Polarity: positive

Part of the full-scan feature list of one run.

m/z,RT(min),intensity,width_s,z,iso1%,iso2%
139.968,0.67,1.1e1,4,-,-,-
146.166,0.68,4.6e1,6,-,-,-
203.922,0.68,1.9e1,4,-,-,-
129.142,0.68,1.2e1,5,-,-,-
130.020,0.69,3.2e1,4,-,-,-
645.859,0.70,4.5e1,3,-,-,-
115.991,0.70,2.9e1,4,-,-,-
446.825,0.70,2.8e1,3,-,-,-
227.987,0.70,2.4e1,2,-,-,-
616.857,0.70,2.0e1,3,-,-,-
754.870,0.71,4.8e1,3,-,-,-
100.025,0.71,4.6e1,5,-,-,-
441.883,0.71,4.6e1,3,-,-,-
496.915,0.71,4.6e1,2,-,-,-
755.857,0.71,4.4e1,3,-,-,-
256.948,0.71,4.2e1,3,-,-,-
497.911,0.71,4.1e1,3,-,-,-
451.911,0.71,3.6e1,4,-,-,-
556.861,0.71,3.5e1,4,-,-,-
870.825,0.71,3.4e1,3,-,-,-
785.824,0.71,3.4e1,2,-,-,-
482.853,0.71,3.2e1,2,-,-,-
327.901,0.71,3.2e1,3,-,-,-
453.900,0.71,2.8e1,3,-,-,-
152.041,0.71,2.8e1,4,-,-,-
698.865,0.71,2.6e1,3,-,-,-
153.039,0.71,2.4e1,4,-,-,-
783.829,0.71,2.0e1,4,-,-,-
110.320,0.71,1.8e1,3,-,-,-
696.887,0.71,1.2e1,2,-,-,-
555.860,0.72,4.7e1,3,-,-,-
301.896,0.72,4.7e1,3,-,-,-
701.797,0.72,4.7e1,2,-,-,-
702.803,0.72,4.2e1,4,-,-,-
133.002,0.72,3.6e1,4,-,-,-
123.042,0.72,3.2e1,4,-,-,-
583.887,0.72,3.2e1,2,-,-,-
481.855,0.72,3.1e1,3,-,-,-
868.846,0.72,3.0e1,3,-,-,-
149.955,0.72,2.8e1,4,-,-,-
265.937,0.72,2.7e1,4,-,-,-
267.933,0.72,2.2e1,4,-,-,-
328.900,0.72,2.0e1,3,-,-,-
712.789,0.72,1.7e1,3,-,-,-
902.772,0.72,1.3e1,3,-,-,-
399.826,0.72,1.2e1,2,-,-,-
215.919,0.73,4.1e1,2,-,-,-
105.005,0.73,3.4e1,4,-,-,-
499.898,0.73,2.9e1,3,-,-,-
244.875,0.74,3.0e1,3,-,-,-
1320.467,0.79,4.8e1,3,-,-,-
283.019,0.84,3.6e1,2,-,-,-
120.067,0.85,4.4e1,3,-,-,-
158.918,0.85,4.2e1,4,-,-,-
131.055,0.85,4.3e1,4,-,-,-
324.118,0.85,1.7e1,3,-,-,-
169.061,0.87,4.9e1,4,-,-,-
199.046,0.87,3.0e1,2,-,-,-
261.041,0.87,2.0e1,3,-,-,-
249.037,0.88,2.9e1,4,-,-,-
114.973,0.89,1.2e1,3,-,-,-
619.213,0.93,3.5e1,3,-,-,-
462.184,0.94,4.5e1,4,-,-,-
134.045,0.94,4.0e1,5,-,-,-
133.062,0.94,3.5e1,6,-,-,-
360.151,0.94,2.8e1,4,-,-,-
115.043,0.94,2.5e1,4,-,-,-
542.142,0.95,4.5e1,3,-,-,-
259.090,0.95,4.3e1,4,-,-,-
414.052,0.95,3.9e1,4,-,-,-
112.051,0.96,4.8e1,3,-,-,-
1066.320,0.96,4.6e1,2,-,-,-
839.143,0.96,3.0e1,5,-,-,-
265.017,0.96,2.1e1,4,-,-,-
174.078,0.96,4.5e1,2,-,-,-
146.094,0.96,3.3e1,2,-,-,-
836.142,0.97,3.9e1,5,-,-,-
455.109,0.97,3.0e1,5,-,-,-
368.007,0.97,2.4e1,5,-,-,-
859.121,0.98,3.4e1,4,-,-,-
264.027,0.99,2.1e1,5,-,-,-
277.096,1.00,2.4e1,4,-,-,-
503.038,1.00,1.8e1,3,-,-,-
205.954,1.00,1.7e1,3,-,-,-
760.141,1.00,1.4e1,2,-,-,-
497.011,1.01,1.6e1,6,-,-,-
184.073,1.01,9.1e0,7,-,-,-
533.069,1.01,1.7e1,3,-,-,-
230.999,1.01,1.5e1,8,-,-,-
119.091,1.02,1.1e1,3,-,-,-
499.111,1.04,1.3e1,4,-,-,-
397.045,1.05,1.6e1,4,-,-,-
159.953,1.05,1.1e1,5,-,-,-
203.055,1.07,2.0e1,5,-,-,-
115.043,1.07,1.6e1,11,-,-,-
305.144,1.07,1.1e1,4,-,-,-
291.011,1.08,1.6e1,3,-,-,-
127.040,1.08,1.2e1,6,-,-,-
277.035,1.09,2.8e1,4,-,-,-
177.958,1.09,1.2e1,5,-,-,-
152.055,1.09,1.0e1,5,-,-,-
205.953,1.10,2.5e1,7,-,-,-
334.974,1.10,2.5e1,4,-,-,-
321.969,1.11,4.3e1,5,-,-,-
322.974,1.11,4.2e1,6,-,-,-
231.977,1.11,2.1e1,8,-,-,-
393.985,1.11,2.1e1,8,-,-,-
333.966,1.11,1.6e1,5,-,-,-
277.108,1.12,1.3e1,3,-,-,-
306.007,1.12,1.1e1,4,-,-,-
527.165,1.12,2.6e1,5,-,-,-
116.076,1.12,1.1e1,7,-,-,-
348.070,1.13,2.1e1,3,-,-,-
229.033,1.14,1.2e1,5,-,-,-
471.090,1.14,9.1e0,3,-,-,-
363.004,1.15,2.4e1,3,-,-,-
189.041,1.15,1.1e1,4,-,-,-
276.126,1.17,3.7e1,6,-,-,-
154.969,1.17,9.8e0,5,-,-,-
259.968,1.20,1.1e1,2,-,-,-
202.954,1.23,1.2e1,4,-,-,-
128.952,1.24,2.5e1,6,-,-,-
174.080,1.24,1.4e1,3,-,-,-
186.973,1.24,1.3e1,5,-,-,-
104.106,1.26,3.3e1,5,-,-,-
128.956,1.26,3.2e1,7,-,-,-
117.935,1.26,1.4e1,14,-,-,-
203.059,1.26,8.5e0,4,-,-,-
114.972,1.28,1.0e1,4,-,-,-
460.209,1.29,2.4e1,4,-,-,-
143.963,1.29,1.7e1,9,-,-,-
382.077,1.29,1.4e1,5,-,-,-
356.153,1.29,1.5e1,3,-,-,-
101.026,1.29,1.5e1,4,-,-,-
308.093,1.30,3.8e1,2,-,-,-
112.053,1.30,3.4e1,2,-,-,-
136.061,1.30,3.3e1,4,-,-,-
350.075,1.30,2.2e1,2,-,-,-
157.019,1.30,1.9e1,4,-,-,-
365.100,1.31,3.8e1,5,-,-,-
145.968,1.31,1.6e1,4,-,-,-
111.031,1.32,1.4e1,4,-,-,-
128.951,1.33,2.6e1,6,-,-,-
124.039,1.34,2.0e1,3,-,-,-
259.961,1.34,1.0e1,4,-,-,-
141.017,1.35,1.4e1,4,-,-,-
175.112,1.35,1.2e1,5,-,-,-
158.964,1.36,3.6e1,19,-,-,-
113.966,1.37,3.2e1,24,-,-,-
381.081,1.40,1.8e1,4,-,-,-
273.946,1.40,1.1e1,3,-,-,-
231.014,1.41,2.8e1,7,-,-,-
643.177,1.41,1.3e1,5,-,-,-
175.024,1.41,1.1e1,3,-,-,-
114.970,1.43,1.0e1,6,-,-,-
104.054,1.44,3.3e1,4,-,-,-
147.070,1.44,1.1e1,4,-,-,-
143.962,1.46,1.9e1,7,-,-,-
464.000,1.46,1.4e1,4,-,-,-
462.976,1.47,4.2e1,3,-,-,-
244.996,1.47,1.0e1,5,-,-,-
143.035,1.48,4.9e1,4,-,-,-
247.131,1.48,4.6e1,2,-,-,-
222.063,1.48,4.4e1,4,-,-,-
141.018,1.48,4.1e1,4,-,-,-
263.962,1.48,2.7e1,2,-,-,-
187.026,1.48,1.4e1,4,-,-,-
544.143,1.49,3.7e1,3,-,-,-
385.084,1.49,1.6e1,5,-,-,-
406.148,1.50,4.1e1,2,-,-,-
682.913,1.50,3.4e1,3,-,-,-
201.957,1.50,3.2e1,7,-,-,-
409.026,1.50,2.7e1,4,-,-,-
187.107,1.50,2.2e1,3,-,-,-
392.983,1.50,1.5e1,4,-,-,-
514.116,1.50,1.1e1,5,-,-,-
116.070,1.50,9.1e0,4,-,-,-
175.025,1.51,4.6e1,4,-,-,-
435.972,1.51,2.9e1,4,-,-,-
229.158,1.51,4.9e1,3,-,-,-
291.956,1.51,2.6e1,5,-,-,-
346.130,1.51,2.5e1,5,-,-,-
323.081,1.51,2.1e1,4,-,-,-
256.134,1.51,1.9e1,2,-,-,-
245.956,1.51,8.9e0,3,-,-,-
175.111,1.52,1.5e1,5,-,-,-
140.001,1.52,1.4e1,4,-,-,-
247.044,1.53,1.7e1,7,-,-,-
148.062,1.53,1.3e1,6,-,-,-
277.035,1.53,1.3e1,5,-,-,-
116.076,1.54,1.0e1,4,-,-,-
332.137,1.55,1.0e1,5,-,-,-
153.038,1.56,9.4e0,5,-,-,-
170.086,1.57,1.2e1,6,-,-,-
385.092,1.59,9.1e0,4,-,-,-
130.969,1.60,3.8e1,10,-,-,-
213.966,1.62,1.0e1,3,-,-,-
147.076,1.62,9.1e0,4,-,-,-
228.973,1.63,4.6e1,4,-,-,-
128.956,1.64,3.2e1,4,-,-,-
